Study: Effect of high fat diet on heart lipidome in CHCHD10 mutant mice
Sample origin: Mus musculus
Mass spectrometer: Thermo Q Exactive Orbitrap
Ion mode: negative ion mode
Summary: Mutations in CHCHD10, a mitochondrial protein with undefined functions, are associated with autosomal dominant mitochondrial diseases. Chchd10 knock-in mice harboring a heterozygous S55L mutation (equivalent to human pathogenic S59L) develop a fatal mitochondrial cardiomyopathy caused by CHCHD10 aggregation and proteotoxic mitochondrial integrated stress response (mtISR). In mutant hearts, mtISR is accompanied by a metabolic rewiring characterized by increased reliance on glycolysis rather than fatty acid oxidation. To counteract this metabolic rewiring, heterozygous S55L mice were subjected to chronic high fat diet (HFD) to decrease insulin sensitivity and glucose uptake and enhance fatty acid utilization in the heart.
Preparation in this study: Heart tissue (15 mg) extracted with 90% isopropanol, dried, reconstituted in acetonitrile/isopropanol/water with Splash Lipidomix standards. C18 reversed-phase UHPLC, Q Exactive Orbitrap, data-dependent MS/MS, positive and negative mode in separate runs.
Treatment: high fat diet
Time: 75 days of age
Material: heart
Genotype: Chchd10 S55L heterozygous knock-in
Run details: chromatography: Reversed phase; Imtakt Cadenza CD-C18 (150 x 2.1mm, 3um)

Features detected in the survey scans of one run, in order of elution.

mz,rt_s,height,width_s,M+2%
816.519,837,4.6e4,11,-
856.496,839,4.6e5,10,12
907.494,839,2.8e5,11,13
924.483,839,1.4e5,11,13
975.480,839,1.1e5,11,-
855.478,839,9.2e4,11,-
969.463,839,7.2e4,11,-
923.466,839,7.0e4,11,-
914.456,839,5.1e4,12,-
1544.040,839,5.1e4,8,-
871.442,839,5.1e4,12,-
892.480,839,4.7e4,13,-
829.480,840,1.7e5,13,27
723.462,840,9.1e4,12,-
992.469,840,6.6e4,13,-
760.493,841,3.5e5,13,17
897.467,841,7.0e4,12,46
870.435,841,5.5e4,11,-
902.480,841,5.4e4,11,-
869.492,841,5.0e4,11,-
588.467,842,1.7e5,13,-
891.479,842,9.5e4,14,-
871.550,843,1.1e5,14,16
828.481,845,1.8e5,13,-
896.468,846,6.2e4,11,-
748.513,846,5.9e4,26,-
1153.722,846,4.6e4,12,-
913.454,846,4.6e4,14,-
685.524,847,6.0e4,9,-
762.540,848,1.4e5,12,-
643.435,848,6.4e4,12,-
830.527,848,5.3e4,12,-
798.530,849,4.6e5,15,13
813.538,849,2.7e5,11,-
1140.493,849,8.4e4,13,-
786.507,849,6.9e4,15,-
735.521,849,6.0e4,11,48
1130.482,849,4.8e4,19,-
1044.512,849,4.7e4,12,-
976.529,850,1.3e5,15,-
927.534,850,1.2e5,12,-
934.518,850,1.2e5,14,-
1000.504,850,1.1e5,14,50
949.507,850,1.1e5,18,-
1020.494,850,7.2e4,15,-
1088.479,850,6.4e4,16,98
782.534,850,6.3e4,20,-
1015.640,850,5.8e4,15,-
242.176,850,5.2e4,20,-
870.586,850,4.8e4,23,-
309.171,850,4.5e4,16,-
1163.496,850,4.4e4,11,-
797.522,850,4.4e4,3,-
1208.481,850,4.3e4,6,-
994.524,852,9.5e4,11,-
874.491,852,8.1e4,11,-
1094.495,852,6.1e4,14,-
750.549,852,5.6e4,15,-
1065.485,852,4.6e4,8,-
988.539,853,9.9e4,10,41
932.520,854,2.5e5,15,-
958.522,854,2.5e5,13,-
1004.518,854,2.4e5,14,23
926.532,854,2.3e5,11,-
814.540,854,2.3e5,14,-
1027.524,854,2.3e5,15,16
1078.523,854,2.0e5,14,-
1072.505,854,1.5e5,15,25
1095.512,854,1.2e5,15,-
218.643,854,7.1e4,13,-
1017.494,854,6.3e4,15,83
1024.490,854,5.6e4,13,-
935.521,854,4.8e4,14,-
1056.528,854,4.4e4,14,-
812.546,854,4.3e4,10,-
959.537,855,4.6e5,15,18
1026.509,855,1.2e5,16,-
749.545,855,1.2e5,13,-
1022.490,855,1.2e5,14,-
1062.506,855,9.0e4,13,-
1146.512,855,7.7e4,13,-
950.513,855,6.4e4,19,-
294.179,855,6.2e4,14,-
835.523,855,6.1e4,13,-
1129.475,855,5.5e4,22,-
1157.480,855,4.6e4,15,-
1043.499,855,4.4e4,13,-
922.484,856,9.4e4,12,-
1021.503,856,6.7e4,16,-
975.515,856,5.3e4,15,-
977.529,856,5.1e4,16,-
1068.493,856,5.1e4,14,-
854.496,857,1.6e5,12,-
948.496,857,6.5e4,10,-
880.508,857,6.4e4,14,-
690.005,859,6.6e4,18,-
697.526,859,6.0e4,9,-
1023.491,859,5.8e4,12,-
734.477,860,2.7e5,12,-
632.492,860,9.5e4,13,-
1055.462,860,9.3e4,11,-
917.484,860,7.1e4,15,-
653.798,861,6.8e4,12,-
956.438,861,4.3e4,9,-
790.503,862,8.7e4,9,-
999.447,862,6.0e4,9,-
958.471,862,5.7e4,11,-
998.447,862,4.7e4,9,-
942.495,863,4.2e5,14,18
993.493,863,3.8e5,12,18
1010.481,863,1.4e5,14,-
915.478,863,1.4e5,13,-
1061.487,863,1.3e5,21,-
987.478,863,1.3e5,12,-
977.477,863,8.4e4,11,-
1078.468,863,8.0e4,14,-
1077.456,863,5.3e4,19,-
1024.423,863,5.2e4,7,-
214.382,863,5.1e4,9,-
955.492,863,4.9e4,11,-
957.442,863,4.4e4,12,-
793.502,864,1.9e5,12,-
653.297,864,7.3e4,13,-
895.485,864,4.5e4,11,-
766.539,864,4.5e4,21,-
362.875,866,4.7e4,9,-
1307.599,867,1.7e5,16,-
1329.583,867,5.2e4,14,-
736.493,868,4.0e5,12,13
878.496,868,1.0e5,12,-
248.922,868,8.3e4,26,-
1165.721,869,1.1e5,12,-
1009.474,869,8.2e4,21,-
983.462,869,8.1e4,18,-
1213.743,869,6.3e4,12,-
827.560,869,5.8e4,16,-
846.586,869,4.6e4,13,-
941.489,870,1.5e5,20,-
768.498,870,1.4e5,12,-
967.496,870,1.2e5,15,-
1035.484,870,9.4e4,12,-
1081.480,870,8.0e4,14,-
634.882,870,6.3e4,29,-
1309.605,870,4.5e4,15,-
1019.510,871,4.3e5,14,20
1013.493,871,1.6e5,13,19
1036.499,871,1.5e5,14,-
1024.463,871,6.6e4,9,-
299.919,871,4.7e4,34,-
968.512,873,4.9e5,14,20
1271.748,873,3.8e5,13,30
828.480,873,1.9e5,14,-
1087.496,873,1.5e5,13,-
1288.737,873,1.1e5,11,-
1003.494,873,1.1e5,12,-
1104.484,873,8.8e4,13,-
1050.440,873,7.6e4,9,-
1026.467,873,6.3e4,11,-
220.886,873,5.5e4,12,-
1225.741,873,5.0e4,11,-
1155.484,873,4.9e4,14,-
1028.463,873,4.7e4,7,-
714.513,873,4.5e4,12,-
985.458,873,4.4e4,14,-
848.545,874,2.5e5,15,-
1197.748,874,2.3e5,13,24
769.502,874,9.0e4,12,-
1261.718,874,8.8e4,12,44
889.521,874,8.1e4,12,-
896.466,874,6.9e4,14,-
1103.470,874,5.8e4,12,-
813.540,874,4.9e4,12,-
1265.734,874,4.7e4,12,-
892.532,875,8.3e4,18,-
845.470,875,6.6e4,13,-
764.500,876,6.9e4,12,35
797.534,877,3.4e5,15,-
842.515,877,2.2e5,12,-
924.576,877,8.7e4,12,22
1339.735,877,6.5e4,14,-
799.538,877,6.4e4,19,-
806.535,877,5.3e4,26,-
791.518,879,1.1e5,14,-
669.450,879,9.3e4,15,-
446.376,881,1.3e5,12,-
867.477,882,4.3e4,8,-
557.457,884,1.2e5,28,-
804.481,884,1.2e5,12,-
748.514,884,8.9e4,16,-
963.477,884,5.1e4,11,-
1315.604,884,4.9e4,9,-
901.507,886,4.3e5,12,14
836.544,886,2.5e5,12,19
918.497,886,1.5e5,12,28
968.564,886,5.3e4,13,-
986.483,886,5.0e4,15,-
872.467,886,4.5e4,9,-
900.576,887,3.2e5,18,18
969.494,887,1.1e5,11,-
693.472,887,8.3e4,11,-
869.535,887,7.2e4,7,-
1284.602,887,5.3e4,14,-
891.479,887,5.1e4,9,-
987.489,887,5.0e4,8,-
271.055,887,4.4e4,12,-
1072.513,888,5.0e4,8,-
558.461,888,4.8e4,24,-
1070.495,889,5.6e4,13,-
909.553,890,3.7e5,23,22
790.540,890,2.8e5,10,-
908.519,890,2.4e5,16,-
970.522,890,1.3e5,12,-
1037.490,890,1.0e5,15,-
720.491,890,1.0e5,16,-
1066.479,890,8.8e4,13,45
921.556,890,8.8e4,14,-
1283.599,890,7.7e4,14,-
999.494,890,7.3e4,13,-
1134.468,890,4.7e4,8,-
641.297,890,4.6e4,12,-
935.537,891,4.6e5,15,-
934.521,891,2.6e5,14,-
1054.524,891,1.7e5,15,-
1048.506,891,1.4e5,14,-
1004.531,891,1.1e5,14,-
997.506,891,9.3e4,12,-
964.539,891,8.9e4,13,55
1065.492,891,7.0e4,16,-
1122.511,891,4.7e4,14,-
980.518,893,2.4e5,14,30
1165.988,893,1.6e5,192,-
695.465,893,1.5e5,16,-
1002.509,893,1.5e5,13,-
212.643,893,1.1e5,12,-
898.484,893,6.5e4,7,-
1105.478,893,5.0e4,15,-
212.768,893,4.6e4,10,-
902.532,894,2.7e5,10,-
791.542,894,1.6e5,10,-
998.489,894,1.2e5,16,-
1071.510,894,8.0e4,14,-
1064.481,894,5.6e4,7,-
1032.529,894,4.5e4,10,-
747.498,894,4.4e4,7,-
936.540,895,2.4e5,14,-
1003.525,895,2.2e5,14,-
1055.531,895,1.3e5,14,-
996.494,895,9.3e4,14,-
991.639,895,7.8e4,12,-
1116.492,895,6.3e4,16,-
212.894,895,4.3e4,12,-
927.522,896,4.6e5,13,15
719.487,896,2.4e5,17,-
944.509,896,1.4e5,13,-
995.505,896,1.4e5,15,-
830.496,896,1.3e5,14,-
910.514,896,9.6e4,13,-
976.505,896,9.6e4,15,-
917.487,896,6.5e4,21,-
1012.496,896,4.5e4,12,-
1063.490,896,4.5e4,15,-
807.502,897,6.5e4,9,-
989.492,897,5.0e4,10,-
846.587,897,4.5e4,12,-
943.495,897,4.5e4,15,-
1028.538,898,5.8e4,15,-
895.534,900,6.1e4,10,-
863.560,900,4.5e4,10,-
944.563,901,1.8e5,14,24
1592.068,901,1.7e5,12,46
710.477,901,1.3e5,13,-
900.489,901,8.1e4,14,-
766.503,901,7.7e4,9,-
866.547,901,5.9e4,12,-
932.440,902,8.8e4,13,-
893.565,902,8.6e4,24,-
973.442,902,6.9e4,12,-
931.437,902,6.4e4,14,-
1045.422,902,4.6e4,13,-
844.466,903,2.1e5,13,46
849.504,903,2.0e5,13,-
803.553,903,8.7e4,29,-
974.449,903,7.8e4,13,-
837.491,903,7.4e4,13,-
985.459,903,7.4e4,15,-
808.548,903,7.2e4,15,-
1052.440,903,6.3e4,13,-
594.435,903,5.9e4,9,-
1041.430,903,4.5e4,13,-
884.485,904,1.9e5,13,-
870.469,904,1.7e5,12,-
1007.458,904,6.9e4,14,-
934.438,904,6.9e4,16,63
887.459,904,6.5e4,14,-
937.520,904,5.2e4,9,-
1006.443,904,5.1e4,13,-
922.483,905,5.7e5,12,17
526.447,905,3.6e5,9,12
916.466,905,2.2e5,13,24
1574.021,905,1.9e5,9,53
939.473,905,1.8e5,14,-
516.418,905,1.5e5,9,26
892.532,905,1.3e5,15,-
938.457,905,1.0e5,13,-
906.467,905,9.7e4,13,-
1596.001,905,8.9e4,9,-
912.453,905,8.2e4,9,-
813.489,905,6.8e4,15,-
712.500,905,5.1e4,13,-
1002.428,905,4.3e4,11,-
543.438,907,3.8e5,12,-
765.577,907,2.8e5,12,12
868.533,907,1.7e5,13,-
990.469,907,1.7e5,12,-
984.452,907,1.3e5,14,-
956.461,907,7.4e4,8,-
764.523,907,6.7e4,14,-
933.450,907,6.2e4,15,-
1542.051,907,5.6e4,11,64
1475.059,907,5.5e4,8,-
673.526,907,5.0e4,12,-
969.473,907,5.0e4,7,-
1000.427,907,4.7e4,6,-
632.937,907,4.3e4,12,-
871.532,909,4.8e4,7,-
758.498,910,4.6e5,13,-
832.514,910,2.3e5,14,-
750.540,910,1.6e5,12,15
812.485,910,9.4e4,13,-
723.521,910,6.8e4,9,-
863.506,910,5.0e4,8,-
848.468,910,4.3e4,8,-
795.518,911,2.4e5,13,-
1398.810,911,1.1e5,11,37
821.472,911,8.1e4,7,-
736.559,911,4.6e4,13,-
804.480,914,2.2e5,9,25
249.978,915,1.7e5,10,-
901.579,915,1.3e5,13,-
235.926,915,1.0e5,5,-
1047.511,915,8.7e4,6,-
848.546,915,7.0e4,8,-
902.512,915,6.9e4,7,-
953.509,915,6.7e4,19,-
1081.478,915,6.0e4,5,-
996.511,915,5.5e4,8,-
744.497,916,9.2e4,12,-
1014.500,916,8.8e4,17,-
1092.492,916,7.2e4,7,-
1040.479,916,7.1e4,16,-
1046.496,916,5.2e4,6,-
379.268,916,5.0e4,26,-
1030.523,917,1.6e5,20,-
236.105,917,9.0e4,9,-
1568.066,917,7.5e4,13,79
812.523,917,6.2e4,7,-
868.570,917,4.6e4,14,-
911.536,918,4.7e5,20,-
784.513,918,4.4e5,16,-
878.531,918,4.1e5,15,-
910.521,918,3.7e5,14,-
946.521,918,1.2e5,17,-
972.492,918,1.2e5,14,-
858.565,918,1.0e5,12,-
871.588,918,7.1e4,17,-
968.643,918,7.0e4,20,-
1043.480,918,6.3e4,7,-
294.179,918,6.3e4,22,-
1518.051,918,5.7e4,17,-
862.555,918,5.1e4,6,-
823.550,919,5.4e5,10,-
818.531,919,4.2e5,16,-
900.576,919,2.4e5,15,-
957.522,919,1.9e5,16,32
1024.505,919,1.7e5,17,-
206.642,919,1.7e5,12,-
782.534,919,7.0e4,14,-
791.543,919,7.0e4,14,-
1017.488,919,6.7e4,8,-
798.535,919,6.6e4,14,-
206.520,919,4.6e4,9,-
1598.082,919,4.6e4,16,-
820.511,921,2.4e5,14,-
974.491,921,1.4e5,15,82
952.509,921,8.9e4,14,-
1583.107,921,6.1e4,10,-
1042.484,921,5.9e4,19,-
766.537,922,4.9e5,14,16
912.540,922,2.4e5,20,36
886.514,922,1.5e5,15,-
940.540,922,1.2e5,12,-
233.154,922,9.9e4,137,-
206.893,922,8.9e4,14,-
817.536,923,5.6e5,16,-
760.492,923,4.7e5,13,-
956.518,923,3.2e5,16,-
979.523,923,1.9e5,21,50
978.509,923,1.7e5,19,-
870.586,923,1.4e5,21,-
1013.493,923,9.7e4,20,-
